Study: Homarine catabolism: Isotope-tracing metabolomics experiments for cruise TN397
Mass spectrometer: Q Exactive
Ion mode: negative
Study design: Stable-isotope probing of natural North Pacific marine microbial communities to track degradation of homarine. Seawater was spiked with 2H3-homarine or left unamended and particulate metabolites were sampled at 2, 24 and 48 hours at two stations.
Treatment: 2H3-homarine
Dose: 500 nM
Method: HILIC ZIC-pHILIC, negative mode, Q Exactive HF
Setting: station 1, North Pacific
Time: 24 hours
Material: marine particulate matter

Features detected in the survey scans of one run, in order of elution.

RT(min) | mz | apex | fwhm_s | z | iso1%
10.80 | 174.077 | 1.0e5 | 9 | - | -
10.80 | 515.993 | 9.9e4 | 29 | - | -
10.80 | 353.988 | 9.0e4 | 11 | - | -
10.80 | 435.490 | 8.8e4 | 10 | - | -
10.80 | 357.982 | 8.1e4 | 28 | - | -
10.80 | 836.010 | 7.1e4 | 10 | 1 | 70
10.80 | 568.996 | 6.4e4 | 10 | - | -
10.80 | 837.341 | 6.1e4 | 27 | - | -
10.80 | 695.334 | 6.0e4 | 9 | - | -
10.80 | 694.668 | 5.7e4 | 12 | - | -
10.80 | 513.996 | 4.8e4 | 21 | - | -
10.80 | 519.987 | 4.3e4 | 26 | - | -
10.80 | 599.492 | 4.1e4 | 46 | - | -
10.80 | 276.480 | 3.9e4 | 13 | - | -
10.82 | 246.982 | 1.7e5 | 34 | - | -
10.82 | 498.991 | 5.7e4 | 5 | - | -
10.82 | 594.500 | 5.6e4 | 16 | - | -
10.82 | 552.661 | 5.0e4 | 17 | - | -
10.82 | 352.989 | 4.4e4 | 26 | - | -
10.82 | 405.993 | 3.9e4 | 31 | - | -
10.82 | 487.495 | 3.9e4 | 24 | - | -
10.83 | 252.974 | 8.6e4 | 15 | - | -
10.83 | 466.984 | 8.1e4 | 16 | - | -
10.83 | 597.495 | 7.8e4 | 13 | - | -
10.83 | 624.995 | 6.6e4 | 22 | - | -
10.83 | 838.672 | 5.9e4 | 10 | - | -
10.83 | 302.981 | 3.9e4 | 39 | - | -
10.85 | 157.010 | 1.1e5 | 9 | - | -
10.85 | 622.998 | 7.6e4 | 19 | - | -
10.85 | 99.019 | 7.5e4 | 5 | - | -
10.85 | 570.994 | 4.8e4 | 21 | - | -
10.86 | 172.028 | 8.6e4 | 17 | - | -
10.86 | 116.001 | 4.1e4 | 13 | - | -
10.88 | 217.048 | 1.6e5 | 13 | - | -
10.88 | 219.045 | 4.6e4 | 15 | - | -
10.89 | 111.926 | 7.8e4 | 11 | - | -
10.89 | 112.985 | 4.7e4 | 50 | - | -
10.91 | 126.903 | 1.7e5 | 10 | - | -
10.91 | 96.921 | 7.8e4 | 31 | - | -
10.91 | 97.019 | 6.9e4 | 7 | - | -
10.91 | 132.019 | 4.1e4 | 9 | - | -
10.93 | 98.973 | 1.7e5 | 98 | - | -
10.93 | 128.900 | 1.0e5 | 14 | - | -
10.93 | 118.050 | 7.4e4 | 11 | - | -
10.93 | 100.970 | 5.9e4 | 26 | - | -
10.93 | 134.864 | 3.9e4 | 7 | - | -
10.94 | 112.922 | 3.8e5 | 29 | 1 | 12
10.94 | 199.004 | 1.7e5 | 9 | - | -
10.96 | 94.924 | 3.6e5 | 12 | - | -
10.96 | 144.869 | 2.4e5 | 39 | - | -
10.96 | 146.866 | 2.3e5 | 35 | - | -
10.96 | 148.863 | 7.4e4 | 32 | - | -
10.97 | 134.883 | 2.5e5 | 6 | - | -
10.97 | 94.956 | 9.6e4 | 15 | - | -
10.97 | 110.933 | 4.9e4 | 8 | - | -
10.99 | 92.959 | 2.3e5 | 24 | - | -
10.99 | 257.939 | 1.5e5 | 16 | - | -
10.99 | 330.919 | 1.4e5 | 4 | - | -
10.99 | 159.905 | 1.4e5 | 4 | - | -
10.99 | 136.891 | 1.3e5 | 11 | - | -
10.99 | 286.912 | 1.2e5 | 14 | - | -
10.99 | 108.936 | 1.2e5 | 10 | - | -
10.99 | 312.909 | 6.4e4 | 5 | - | -
10.99 | 195.044 | 4.5e4 | 12 | - | -
10.99 | 61.027 | 4.4e4 | 8 | - | -
10.99 | 126.030 | 3.9e4 | 7 | - | -
11.00 | 134.894 | 4.4e5 | 9 | - | -
11.00 | 115.075 | 2.2e5 | 6 | - | -
11.00 | 61.017 | 2.1e5 | 7 | - | -
11.00 | 209.934 | 1.0e5 | 9 | - | -
11.00 | 74.961 | 5.7e4 | 13 | - | -
11.00 | 211.931 | 5.1e4 | 5 | - | -
11.00 | 96.951 | 4.5e4 | 39 | - | -
11.02 | 167.836 | 5.0e4 | 8 | - | -
11.02 | 132.867 | 4.4e4 | 26 | - | -
11.02 | 135.894 | 3.9e4 | 15 | - | -
11.03 | 122.035 | 2.8e5 | 8 | - | -
11.03 | 66.009 | 2.7e5 | 15 | - | -
11.03 | 108.019 | 1.7e5 | 20 | - | -
11.03 | 99.019 | 1.6e5 | 9 | - | -
11.03 | 135.970 | 5.8e4 | 21 | - | -
11.03 | 148.062 | 4.4e4 | 23 | - | -
11.03 | 167.057 | 4.0e4 | 5 | - | -
11.03 | 151.062 | 4.0e4 | 9 | - | -
11.05 | 105.045 | 2.9e5 | 9 | - | -
11.05 | 175.062 | 2.1e5 | 19 | - | -
11.05 | 160.062 | 6.4e4 | 22 | - | -
11.05 | 137.046 | 5.0e4 | 18 | - | -
11.05 | 94.040 | 4.8e4 | 16 | - | -
11.05 | 94.004 | 4.5e4 | 16 | - | -
11.07 | 288.909 | 4.4e4 | 19 | - | -
11.08 | 112.039 | 4.7e4 | 11 | - | -
11.10 | 77.968 | 4.1e4 | 11 | - | -
11.10 | 169.833 | 3.9e4 | 6 | - | -
11.10 | 115.005 | 3.9e4 | 11 | - | -
11.11 | 61.027 | 9.3e4 | 9 | - | -
11.11 | 154.061 | 6.8e4 | 13 | - | -
11.11 | 188.058 | 4.1e4 | 23 | - | -
11.13 | 138.970 | 4.2e4 | 6 | - | -
11.14 | 90.009 | 2.4e5 | 3 | - | -
11.14 | 133.059 | 6.5e4 | 24 | - | -
11.14 | 61.004 | 5.5e4 | 15 | - | -
11.14 | 172.976 | 4.5e4 | 9 | - | -
11.14 | 215.033 | 4.4e4 | 20 | - | -
11.14 | 228.089 | 4.0e4 | 12 | - | -
11.16 | 122.035 | 2.5e5 | 7 | - | -
11.16 | 165.040 | 5.7e4 | 21 | - | -
11.16 | 201.078 | 5.0e4 | 16 | - | -
11.16 | 82.960 | 4.5e4 | 13 | - | -
11.16 | 152.970 | 3.9e4 | 21 | - | -
11.18 | 99.019 | 1.8e5 | 15 | - | -
11.19 | 61.036 | 9.6e4 | 21 | - | -
11.19 | 173.957 | 7.1e4 | 16 | - | -
11.19 | 164.046 | 6.3e4 | 11 | - | -
11.19 | 61.009 | 4.4e4 | 6 | - | -
11.19 | 61.043 | 4.0e4 | 5 | - | -
11.19 | 256.236 | 4.0e4 | 6 | - | -
11.21 | 122.035 | 3.1e5 | 4 | - | -
11.21 | 76.987 | 1.8e5 | 10 | - | -
11.21 | 174.067 | 6.9e4 | 10 | - | -
11.21 | 166.062 | 6.8e4 | 18 | - | -
11.21 | 150.030 | 6.8e4 | 7 | - | -
11.21 | 94.004 | 6.7e4 | 6 | - | -
11.21 | 142.040 | 6.4e4 | 11 | - | -
11.21 | 92.032 | 5.8e4 | 19 | - | -
11.21 | 178.062 | 5.7e4 | 6 | - | -
11.21 | 200.094 | 5.6e4 | 27 | - | -
11.21 | 110.024 | 5.1e4 | 21 | - | -
11.21 | 143.071 | 4.4e4 | 13 | - | -
11.21 | 151.050 | 4.1e4 | 10 | - | -
11.22 | 95.975 | 2.2e5 | 11 | - | -
11.22 | 321.050 | 5.8e4 | 16 | - | -
11.22 | 232.925 | 5.3e4 | 20 | - | -
11.22 | 170.996 | 4.8e4 | 16 | - | -
11.22 | 133.984 | 4.7e4 | 15 | - | -
11.24 | 162.078 | 5.4e4 | 22 | - | -
11.24 | 134.981 | 5.3e4 | 15 | - | -
11.24 | 88.987 | 4.8e4 | 45 | - | -
11.24 | 132.019 | 4.2e4 | 8 | - | -
11.25 | 80.011 | 4.7e4 | 48 | - | -
11.27 | 145.014 | 6.5e4 | 9 | - | -
11.27 | 312.131 | 5.8e4 | 10 | - | -
11.27 | 235.953 | 4.8e4 | 12 | - | -
11.29 | 115.075 | 3.4e5 | 213 | - | -
11.29 | 61.027 | 9.1e4 | 13 | - | -
11.29 | 157.011 | 4.9e4 | 12 | - | -
11.30 | 85.028 | 1.9e5 | 12 | - | -
11.30 | 289.042 | 1.9e5 | 12 | - | -
11.30 | 211.912 | 7.0e4 | 14 | - | -
11.30 | 280.104 | 6.6e4 | 10 | - | -
11.30 | 156.056 | 6.3e4 | 24 | - | -
11.32 | 112.998 | 1.8e5 | 24 | - | -
11.32 | 210.059 | 1.1e5 | 8 | - | -
11.32 | 193.014 | 8.3e4 | 7 | - | -
11.32 | 227.057 | 3.9e4 | 21 | - | -
11.33 | 289.055 | 1.0e5 | 9 | - | -
11.33 | 228.070 | 6.2e4 | 27 | - | -
11.33 | 171.138 | 6.0e4 | 119 | - | -
11.35 | 92.050 | 1.3e5 | 204 | - | -
11.35 | 91.039 | 5.0e4 | 10 | - | -
11.35 | 151.039 | 3.9e4 | 9 | - | -
11.36 | 94.004 | 1.2e5 | 10 | - | -
11.36 | 331.115 | 9.9e4 | 10 | - | -
11.36 | 191.056 | 7.6e4 | 18 | - | -
11.36 | 237.062 | 7.1e4 | 13 | - | -
11.36 | 112.039 | 4.9e4 | 20 | - | -
11.38 | 122.035 | 3.6e5 | 12 | - | -
11.38 | 441.038 | 1.5e5 | 11 | - | -
11.38 | 137.046 | 7.3e4 | 6 | - | -
11.38 | 307.053 | 5.6e4 | 9 | - | -
11.38 | 143.035 | 4.8e4 | 18 | - | -
11.39 | 88.039 | 1.0e5 | 12 | - | -
11.39 | 61.007 | 5.7e4 | 8 | - | -
11.39 | 93.045 | 4.5e4 | 18 | - | -
11.41 | 214.081 | 9.8e4 | 39 | - | -
11.41 | 178.037 | 7.1e4 | 10 | - | -
11.41 | 117.091 | 6.6e4 | 81 | - | -
11.41 | 115.014 | 5.0e4 | 11 | - | -
11.44 | 127.050 | 1.5e5 | 13 | - | -
11.44 | 148.062 | 4.9e4 | 14 | - | -
11.44 | 97.003 | 4.8e4 | 17 | - | -
11.44 | 215.010 | 4.1e4 | 10 | - | -
11.45 | 115.039 | 1.9e5 | 19 | - | -
11.45 | 195.051 | 9.0e4 | 19 | - | -
11.45 | 215.033 | 5.1e4 | 11 | - | -
11.45 | 185.041 | 5.0e4 | 7 | - | -
11.47 | 61.001 | 4.3e5 | 7 | - | -
11.47 | 173.046 | 1.3e5 | 32 | - | -
11.47 | 131.045 | 1.1e5 | 8 | - | -
11.49 | 158.046 | 8.8e4 | 10 | - | -
11.49 | 156.056 | 8.6e4 | 7 | - | -
11.49 | 228.089 | 5.8e4 | 12 | - | -
11.49 | 158.072 | 5.8e4 | 15 | - | -
11.49 | 174.078 | 5.1e4 | 12 | - | -
11.50 | 82.960 | 5.0e4 | 36 | - | -
11.50 | 135.970 | 5.0e4 | 11 | - | -
11.52 | 172.062 | 1.2e5 | 12 | - | -
11.52 | 216.089 | 8.6e4 | 28 | - | -
11.52 | 205.072 | 7.6e4 | 16 | - | -
11.52 | 107.037 | 7.6e4 | 47 | - | -
